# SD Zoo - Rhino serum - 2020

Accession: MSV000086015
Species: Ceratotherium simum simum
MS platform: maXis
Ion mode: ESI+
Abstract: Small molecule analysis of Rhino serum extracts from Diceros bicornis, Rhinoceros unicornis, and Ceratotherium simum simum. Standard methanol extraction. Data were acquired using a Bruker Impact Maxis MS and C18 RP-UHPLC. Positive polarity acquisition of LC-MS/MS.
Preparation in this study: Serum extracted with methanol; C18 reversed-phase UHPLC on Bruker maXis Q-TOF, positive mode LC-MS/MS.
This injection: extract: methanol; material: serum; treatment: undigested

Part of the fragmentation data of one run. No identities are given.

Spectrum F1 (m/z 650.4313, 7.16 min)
123.0411	27
133.0838	38
151.0756	28
153.1032	22
251.1307	21
650.4217	999

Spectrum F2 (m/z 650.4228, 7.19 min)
89.0605	24
123.0443	23
181.0833	38
209.0802	22
650.4207	999

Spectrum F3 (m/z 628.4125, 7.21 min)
89.0613	49
101.0577	24
103.0753	26
123.0415	28
133.0853	49
197.0755	38
237.1108	52
329.1519	28
625.0308	36
628.4089	999

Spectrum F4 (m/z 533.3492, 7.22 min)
123.0419	65
133.0871	72
139.0723	49
211.0677	40
345.2459	47
531.3865	248
533.3469	999

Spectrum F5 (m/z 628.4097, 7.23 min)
103.0764	27
123.0397	37
137.0559	37
181.0860	31
193.0820	24
325.1616	26
353.1960	30
625.0320	36
625.8969	26
628.4068	999

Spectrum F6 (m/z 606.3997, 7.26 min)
89.0617	71
123.0405	62
133.0844	30
159.1373	26
165.0512	26
321.2395	64
327.2658	28
606.3953	999

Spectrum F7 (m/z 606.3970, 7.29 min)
147.1033	34
191.1046	37
207.0985	29
209.0813	47
321.2362	61
606.3942	999

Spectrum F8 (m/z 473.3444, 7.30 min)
123.0406	67
137.0592	49
193.0863	109
209.0770	120
355.2213	55
473.3441	999

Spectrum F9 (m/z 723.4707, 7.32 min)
251.1311	87
289.1395	67
367.1722	63
721.5074	64
723.4673	999

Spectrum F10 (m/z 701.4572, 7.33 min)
133.0848	91
205.1214	33
209.0760	51
369.1775	34
699.4253	44
701.4589	999

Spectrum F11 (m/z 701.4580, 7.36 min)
123.0408	45
179.0696	55
343.2248	88
345.2434	67
346.2455	50
701.4540	999

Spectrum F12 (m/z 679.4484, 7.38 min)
89.0612	70
99.0422	29
133.0841	51
237.1024	32
323.1528	35
329.1488	26
345.2307	61
353.1553	27
614.0143	27
679.4434	999

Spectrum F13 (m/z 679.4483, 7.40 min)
89.0616	55
123.0433	40
133.0873	60
137.0554	36
189.0413	40
237.1115	95
339.1417	35
679.4418	999

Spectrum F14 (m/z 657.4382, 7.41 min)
103.0755	104
123.0796	43
177.1110	43
191.1277	45
215.1462	42
237.1115	61
281.0691	45
323.1432	47
351.1837	46
657.4293	999

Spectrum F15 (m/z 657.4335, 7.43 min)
89.0589	91
103.0758	69
133.0844	67
179.0657	47
245.0770	43
295.1506	57
654.4218	44
655.3099	45
657.4263	999

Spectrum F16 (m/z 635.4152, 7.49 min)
103.0779	39
123.0419	86
195.1017	44
279.1200	48
321.2353	43
343.2175	49
633.4509	47
635.4150	999

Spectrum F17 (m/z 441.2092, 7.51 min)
111.0789	493
123.0414	735
123.0830	466
137.0556	484
209.0732	488
237.1135	999
255.1217	376
339.2166	363
381.1970	457
392.2801	376

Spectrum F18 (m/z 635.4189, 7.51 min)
164.9205	76
595.1938	48
633.4045	61
635.4166	999

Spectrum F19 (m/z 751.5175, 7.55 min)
209.0764	33
397.1964	47
507.2721	34
751.5181	999

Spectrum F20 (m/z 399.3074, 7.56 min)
80.9479	40
111.0465	40
125.0414	38
197.0756	44
209.0790	103
217.1007	41
311.1475	50
343.2203	81
399.3059	999

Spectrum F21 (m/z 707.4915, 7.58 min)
123.0398	42
137.0591	30
159.1399	36
293.1561	38
471.2453	29
707.4917	999

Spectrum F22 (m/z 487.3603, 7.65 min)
123.0441	25
181.0859	20
197.0770	31
221.1150	19
451.2988	25
485.1131	119
487.3597	999

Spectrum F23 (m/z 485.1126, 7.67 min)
123.0412	290
137.0542	121
181.0862	264
209.0787	111
237.1103	181
251.1281	135
295.1550	185
483.2498	112
483.3034	105
485.1108	999

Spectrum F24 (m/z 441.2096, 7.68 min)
123.0411	999
137.0560	601
137.0997	418
193.0855	625
195.0957	455
197.0742	394
237.1115	471
252.1285	382
267.1171	390
374.2976	487

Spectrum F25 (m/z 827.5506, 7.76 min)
181.0840	62
197.0788	60
211.0703	54
237.1054	61
279.1198	57
395.1755	64
825.5466	53
827.5499	999

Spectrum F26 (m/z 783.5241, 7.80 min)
293.1051	70
780.5062	54
781.5092	66
781.9955	81
783.5238	999

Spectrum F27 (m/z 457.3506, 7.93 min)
121.0638	66
137.0566	103
179.0688	75
181.0841	107
182.0860	66
197.0816	84
209.0787	68
237.1076	70
343.2218	159
457.3506	999

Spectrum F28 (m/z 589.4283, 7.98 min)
113.0602	55
123.0431	86
181.0821	52
197.0764	68
209.0863	56
293.1338	59
307.1533	65
329.1587	49
587.4255	53
589.4272	999

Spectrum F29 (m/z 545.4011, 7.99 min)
123.0408	59
137.0579	59
169.0873	36
181.0887	55
197.0790	58
253.1408	47
545.4012	999

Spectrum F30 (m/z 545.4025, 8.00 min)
137.0593	66
181.0810	52
209.0771	67
237.1049	43
545.4036	999

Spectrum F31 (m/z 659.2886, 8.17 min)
123.0424	55
123.0809	35
137.0562	45
181.0841	59
195.1007	54
253.1378	35
295.1562	44
313.1534	43
367.2236	36
659.2913	999

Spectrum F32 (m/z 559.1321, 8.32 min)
123.0417	92
181.0813	51
197.0781	63
253.1096	39
255.1193	62
295.1518	77
301.2118	39
357.0692	51
557.3001	61
559.1349	999

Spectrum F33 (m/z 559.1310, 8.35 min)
123.0427	89
123.0819	100
165.0505	78
195.0952	69
197.0770	105
209.0783	87
211.0916	93
295.1487	67
357.0708	64
559.1307	999

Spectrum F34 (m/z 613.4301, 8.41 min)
123.0418	51
179.1036	60
181.0794	65
193.0835	76
195.0970	104
197.0781	69
237.1066	69
323.1448	67
611.3471	49
613.4290	999

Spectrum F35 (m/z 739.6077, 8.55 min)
179.1020	85
197.0766	116
237.1128	63
369.1852	108
381.2340	66
381.2966	999
382.3026	240
383.3007	83
385.2309	114
439.2007	67

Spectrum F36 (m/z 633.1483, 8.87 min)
123.0412	93
181.0840	71
193.0850	72
195.0982	48
197.0781	47
211.0932	60
237.1078	45
357.0703	60
631.3307	47
633.1486	999

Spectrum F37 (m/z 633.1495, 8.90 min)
123.0426	31
181.0825	36
197.0777	29
223.0612	31
237.1094	38
301.0604	39
355.0713	45
356.0735	32
357.0692	28
633.1487	999

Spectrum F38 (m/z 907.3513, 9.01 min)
209.0769	9
223.0982	8
237.1059	11
251.0859	9
255.1185	8
269.1366	8
281.1401	10
529.2880	10
907.3491	999

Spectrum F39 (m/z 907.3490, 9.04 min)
123.0440	5
253.1424	5
333.2123	5
397.1828	7
425.2125	7
515.1993	6
587.5454	6
907.3508	999

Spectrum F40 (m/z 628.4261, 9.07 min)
123.0424	53
168.0114	80
186.0347	47
204.0415	74
227.1274	113
237.1104	42
279.0909	195
291.0920	999
292.0928	174
293.0893	87

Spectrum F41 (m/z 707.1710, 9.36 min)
123.0443	36
181.0827	43
195.0989	33
197.0790	33
223.0610	41
237.1104	31
295.1539	36
355.0747	54
357.0677	46
707.1689	999

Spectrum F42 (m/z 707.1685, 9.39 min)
121.0611	19
123.0414	44
299.0630	23
301.0506	20
355.0719	30
357.0677	24
367.1689	21
373.0915	18
703.5359	21
707.1686	999

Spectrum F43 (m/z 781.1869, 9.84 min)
123.0414	45
137.0577	36
237.1115	38
356.0757	81
357.0687	48
359.0263	38
361.0219	37
367.1705	35
371.1013	38
781.1864	999

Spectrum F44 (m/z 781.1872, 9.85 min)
123.0409	45
137.0588	43
181.0862	57
195.0997	42
197.0785	47
211.0939	64
237.1099	67
355.0714	92
357.0676	51
781.1890	999

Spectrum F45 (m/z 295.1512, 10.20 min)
123.0423	152
179.0676	999
181.0822	108
195.0979	177
235.0922	198
235.1283	141
237.1085	988
293.1313	106
293.1730	91
295.1498	229

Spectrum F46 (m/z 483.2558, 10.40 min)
123.0418	440
179.0684	453
181.0825	369
195.0982	441
235.1290	272
237.1092	999
251.1230	357
295.1506	404
481.2732	376
483.2522	370

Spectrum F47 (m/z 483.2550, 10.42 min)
123.0413	554
179.0673	338
181.0833	553
195.0981	353
209.0780	430
235.1304	450
237.1100	999
295.1505	574
481.2335	287
483.2518	309

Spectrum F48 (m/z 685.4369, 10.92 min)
123.0417	45
158.9641	19
181.0827	30
195.0979	38
237.1098	37
251.1253	20
295.1516	19
311.1487	32
329.1578	28
685.4359	999

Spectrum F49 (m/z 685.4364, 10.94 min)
123.0406	39
137.0583	28
181.0827	16
195.0990	18
237.1099	27
255.1211	19
295.1505	23
311.1468	22
323.1445	17
685.4366	999

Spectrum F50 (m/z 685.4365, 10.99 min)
123.0404	18
137.0557	8
197.0769	8
209.0779	8
237.1131	11
255.1188	8
295.1526	9
311.1448	8
323.1467	8
685.4360	999

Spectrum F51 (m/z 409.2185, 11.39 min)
123.0409	419
179.0658	561
181.0834	359
195.0979	239
223.0928	432
237.1111	999
351.1791	462
407.2080	246
407.2398	310
409.2205	423

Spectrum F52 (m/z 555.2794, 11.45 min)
123.0421	913
179.0688	529
181.0847	384
195.0998	463
197.0777	478
209.0774	519
223.0936	434
237.1108	999
251.1250	583
295.1496	394

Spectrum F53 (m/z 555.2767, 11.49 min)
123.0413	813
179.0671	566
181.0824	720
195.0986	941
223.0937	481
237.1090	999
251.1244	510
295.1490	766
552.6362	522
553.2876	519

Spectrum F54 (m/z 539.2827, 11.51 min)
123.0426	495
181.0829	471
195.0989	340
235.1309	398
237.1096	682
251.1253	312
282.2780	999
295.1524	376
537.2621	355
539.2832	332

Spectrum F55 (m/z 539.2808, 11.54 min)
123.0405	470
181.0846	300
193.0846	320
195.0993	480
237.1086	682
251.1263	383
282.2792	999
283.2818	262
295.1513	446
537.2620	386

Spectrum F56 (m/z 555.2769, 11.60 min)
123.0412	906
137.0569	441
179.0692	351
181.0840	424
193.0816	390
195.0984	647
237.1082	999
295.1481	787
311.1446	407
552.6329	483

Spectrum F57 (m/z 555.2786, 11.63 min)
123.0421	999
137.0574	609
181.0833	741
195.0994	664
237.1109	772
251.1269	624
295.1506	644
552.6357	431
553.2917	488
555.2759	457

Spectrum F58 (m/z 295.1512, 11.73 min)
90.9772	337
123.0410	147
179.0666	913
195.1002	184
235.0922	215
235.1298	105
237.1083	999
238.1111	111
293.1344	109
295.1485	186

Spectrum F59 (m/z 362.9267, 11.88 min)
90.9774	999
158.9642	460
193.0807	198
226.9510	146
237.1093	169
275.1657	120
295.1146	271
305.1340	138
307.1525	218
361.1555	156

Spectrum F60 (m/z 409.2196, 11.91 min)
123.0416	292
179.0675	672
179.1031	345
181.0831	366
193.0822	272
223.0934	343
237.1100	999
351.1762	469
407.2008	260
409.2161	747
